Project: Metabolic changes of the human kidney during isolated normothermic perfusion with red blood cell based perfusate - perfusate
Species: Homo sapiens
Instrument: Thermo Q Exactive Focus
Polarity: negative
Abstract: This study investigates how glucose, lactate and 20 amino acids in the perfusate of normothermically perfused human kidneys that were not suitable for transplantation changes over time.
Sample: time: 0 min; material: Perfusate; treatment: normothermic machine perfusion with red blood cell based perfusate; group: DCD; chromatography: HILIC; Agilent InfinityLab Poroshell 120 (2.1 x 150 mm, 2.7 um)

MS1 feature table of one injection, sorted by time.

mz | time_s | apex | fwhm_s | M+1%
175.021 | 866 | 5.8e4 | 2 | -
125.900 | 866 | 4.5e4 | 5 | -
174.897 | 867 | 9.6e4 | 5 | -
76.979 | 867 | 3.0e4 | 4 | -
174.899 | 868 | 7.1e4 | 6 | -
76.970 | 868 | 6.1e4 | 10 | -
272.888 | 869 | 1.3e5 | 293 | -
78.958 | 871 | 2.2e5 | 11 | -
174.894 | 872 | 2.0e5 | 7 | -
125.900 | 872 | 3.9e4 | 5 | -
407.839 | 872 | 2.9e4 | 15 | -
123.022 | 872 | 9.7e4 | 182 | -
118.999 | 872 | 4.7e4 | 12 | -
174.908 | 873 | 3.7e4 | 5 | -
78.958 | 873 | 1.9e5 | 3 | -
175.006 | 873 | 4.0e4 | 20 | -
156.893 | 875 | 3.0e4 | 11 | -
175.020 | 876 | 1.8e5 | 2 | -
119.070 | 876 | 4.4e4 | 3 | -
119.000 | 877 | 5.0e4 | 5 | -
125.900 | 877 | 3.4e4 | 4 | -
174.894 | 877 | 2.1e5 | 4 | -
78.958 | 877 | 2.2e5 | 13 | -
76.970 | 877 | 5.2e4 | 4 | -
125.900 | 879 | 3.5e4 | 4 | -
175.019 | 880 | 1.9e5 | 2 | -
174.895 | 880 | 2.1e5 | 2 | -
78.959 | 881 | 1.4e5 | 2 | -
175.006 | 881 | 3.5e4 | 8 | -
96.977 | 881 | 8.0e4 | 24 | -
85.029 | 881 | 5.4e4 | 15 | -
175.018 | 884 | 2.0e5 | 8 | -
90.028 | 884 | 5.4e4 | 70 | -
119.069 | 884 | 5.3e4 | 2 | -
125.900 | 885 | 4.3e4 | 7 | -
76.970 | 886 | 5.9e4 | 6 | -
136.991 | 886 | 5.8e4 | 105 | -
175.020 | 886 | 1.5e5 | 4 | -
119.001 | 886 | 5.2e4 | 4 | -
174.895 | 887 | 1.9e5 | 5 | -
78.959 | 887 | 1.9e5 | 4 | -
175.007 | 888 | 3.3e4 | 2 | -
119.001 | 889 | 4.5e4 | 4 | -
174.908 | 889 | 3.9e4 | 3 | -
125.900 | 889 | 3.5e4 | 4 | -
159.077 | 889 | 2.9e4 | 7 | -
174.895 | 889 | 2.0e5 | 2 | -
76.970 | 890 | 5.4e4 | 2 | -
78.958 | 893 | 2.3e5 | 7 | -
118.999 | 893 | 4.7e4 | 5 | -
113.024 | 894 | 3.0e4 | 22 | -
175.020 | 894 | 1.7e5 | 2 | -
174.900 | 895 | 5.8e4 | 53 | -
185.118 | 895 | 3.1e4 | 82 | -
78.958 | 896 | 1.9e5 | 7 | -
136.991 | 896 | 5.6e4 | 8 | -
88.040 | 896 | 4.7e4 | 97 | -
175.006 | 896 | 4.1e4 | 7 | -
174.907 | 897 | 3.1e4 | 11 | -
85.029 | 898 | 5.3e4 | 9 | -
78.958 | 898 | 1.9e5 | 2 | -
125.900 | 899 | 3.9e4 | 14 | -
76.970 | 900 | 6.1e4 | 8 | -
156.894 | 900 | 3.2e4 | 10 | -
146.025 | 900 | 3.2e4 | 39 | -
175.019 | 900 | 1.9e5 | 7 | -
583.975 | 900 | 5.6e4 | 69 | -
78.958 | 901 | 2.0e5 | 7 | -
176.064 | 901 | 3.2e4 | 59 | -
175.022 | 902 | 5.6e4 | 1 | -
174.909 | 902 | 2.9e4 | 4 | -
174.893 | 903 | 1.8e5 | 1 | -
156.893 | 904 | 3.1e4 | 16 | -
78.958 | 905 | 1.9e5 | 12 | -
78.958 | 905 | 1.1e5 | 1 | -
96.977 | 908 | 7.6e4 | 20 | -
76.970 | 908 | 5.2e4 | 3 | -
174.907 | 909 | 3.4e4 | 5 | -
125.900 | 909 | 4.0e4 | 15 | -
76.970 | 910 | 6.0e4 | 2 | -
159.078 | 911 | 3.1e4 | 3 | -
175.018 | 911 | 2.0e5 | 7 | -
119.069 | 911 | 5.8e4 | 23 | -
156.893 | 912 | 3.0e4 | 31 | -
76.970 | 912 | 5.4e4 | 3 | -
92.034 | 914 | 2.0e5 | 150 | -
196.903 | 914 | 3.3e4 | 9 | -
118.999 | 915 | 4.7e4 | 6 | -
76.970 | 915 | 5.7e4 | 2 | -
174.907 | 915 | 3.3e4 | 14 | -
90.028 | 917 | 5.2e4 | 234 | -
145.051 | 917 | 3.4e4 | 16 | -
174.908 | 918 | 4.6e4 | 4 | -
125.900 | 919 | 4.3e4 | 4 | -
78.958 | 919 | 2.1e5 | 15 | -
174.893 | 919 | 1.8e5 | 5 | -
175.017 | 920 | 1.6e5 | 4 | -
76.970 | 920 | 6.4e4 | 4 | -
78.958 | 921 | 1.6e5 | 1 | -
119.070 | 921 | 4.6e4 | 3 | -
175.017 | 922 | 1.7e5 | 6 | -
78.959 | 924 | 1.3e5 | 7 | -
175.019 | 924 | 1.9e5 | 13 | -
78.958 | 925 | 1.7e5 | 10 | -
125.900 | 926 | 3.4e4 | 6 | -
111.000 | 927 | 4.5e4 | 10 | -
85.029 | 927 | 5.1e4 | 44 | -
196.903 | 928 | 3.6e4 | 10 | -
136.991 | 929 | 6.4e4 | 28 | -
174.907 | 930 | 3.3e4 | 22 | -
76.970 | 931 | 5.3e4 | 2 | -
78.958 | 932 | 1.9e5 | 6 | -
125.900 | 933 | 4.0e4 | 8 | -
96.977 | 935 | 8.9e4 | 26 | -
76.970 | 936 | 5.2e4 | 1 | -
78.958 | 938 | 1.7e5 | 3 | -
76.970 | 938 | 6.6e4 | 3 | -
125.900 | 938 | 3.2e4 | 5 | -
174.893 | 939 | 1.6e5 | 9 | -
125.900 | 939 | 3.7e4 | 4 | -
159.078 | 939 | 2.9e4 | 6 | -
196.903 | 940 | 3.9e4 | 17 | -
175.017 | 941 | 1.6e5 | 5 | -
394.884 | 942 | 3.5e4 | 12 | -
125.900 | 943 | 3.9e4 | 6 | -
76.970 | 944 | 6.2e4 | 8 | -
78.958 | 945 | 1.6e5 | 1 | -
174.899 | 945 | 6.2e4 | 6 | -
122.034 | 945 | 3.0e4 | 2 | -
119.070 | 946 | 5.5e4 | 7 | -
174.907 | 947 | 3.2e4 | 12 | -
125.900 | 949 | 3.4e4 | 5 | -
78.958 | 950 | 1.6e5 | 12 | -
174.893 | 950 | 1.5e5 | 7 | -
85.029 | 952 | 5.0e4 | 26 | -
174.899 | 952 | 4.7e4 | 6 | -
140.986 | 952 | 8.7e4 | 99 | -
196.903 | 953 | 4.2e4 | 6 | -
125.900 | 953 | 3.3e4 | 6 | -
78.958 | 956 | 1.7e5 | 12 | -
76.970 | 956 | 7.1e4 | 7 | -
174.909 | 956 | 3.1e4 | 3 | -
95.980 | 957 | 1.5e5 | 199 | -
175.017 | 957 | 1.4e5 | 4 | -
105.019 | 957 | 1.3e5 | 77 | -
131.082 | 957 | 9.2e4 | 39 | -
96.977 | 958 | 9.1e4 | 35 | -
78.958 | 958 | 1.5e5 | 5 | -
196.903 | 958 | 4.7e4 | 6 | -
125.900 | 958 | 3.3e4 | 3 | -
76.979 | 958 | 3.4e4 | 3 | -
272.882 | 959 | 3.5e4 | 8 | -
175.019 | 960 | 1.7e5 | 31 | -
125.900 | 960 | 3.7e4 | 8 | -
140.121 | 961 | 6.0e4 | 21 | -
119.070 | 961 | 5.7e4 | 20 | -
111.009 | 962 | 1.1e5 | 285 | -
185.140 | 962 | 7.1e4 | 21 | -
196.903 | 962 | 5.0e4 | 6 | -
183.130 | 962 | 1.6e5 | 20 | -
76.970 | 962 | 6.8e4 | 5 | -
175.005 | 962 | 3.1e4 | 22 | -
118.999 | 964 | 4.8e4 | 4 | -
78.958 | 964 | 1.7e5 | 8 | -
175.020 | 965 | 1.5e5 | 3 | -
119.070 | 965 | 4.9e4 | 8 | -
173.104 | 965 | 5.7e4 | 19 | -
128.035 | 967 | 1.3e5 | 479 | -
76.970 | 968 | 5.9e4 | 2 | -
174.894 | 970 | 1.7e5 | 5 | -
119.001 | 970 | 5.3e4 | 18 | -
174.899 | 971 | 7.1e4 | 6 | -
125.900 | 971 | 3.4e4 | 8 | -
174.899 | 971 | 4.4e4 | 4 | -
78.959 | 972 | 1.5e5 | 11 | -
174.895 | 972 | 1.6e5 | 12 | -
174.907 | 973 | 3.5e4 | 9 | -
174.892 | 973 | 1.3e5 | 2 | -
175.018 | 974 | 1.5e5 | 3 | -
76.970 | 974 | 5.2e4 | 3 | -
78.958 | 975 | 1.6e5 | 5 | -
96.977 | 975 | 9.5e4 | 24 | -
161.072 | 976 | 3.4e4 | 84 | -
175.020 | 976 | 1.5e5 | 6 | -
78.958 | 977 | 1.6e5 | 11 | -
76.970 | 977 | 6.6e4 | 9 | -
140.986 | 978 | 8.2e4 | 33 | -
125.900 | 979 | 3.8e4 | 6 | -
174.896 | 980 | 1.1e5 | 2 | -
196.904 | 982 | 4.5e4 | 5 | -
80.975 | 983 | 1.2e5 | 174 | -
175.005 | 983 | 3.4e4 | 16 | -
125.900 | 983 | 3.0e4 | 2 | -
174.900 | 984 | 4.7e4 | 14 | -
358.906 | 985 | 5.0e4 | 219 | -
151.040 | 985 | 3.8e4 | 173 | -
78.958 | 987 | 1.6e5 | 9 | -
125.900 | 987 | 3.9e4 | 8 | -
174.895 | 987 | 1.6e5 | 9 | -
119.001 | 987 | 5.2e4 | 9 | -
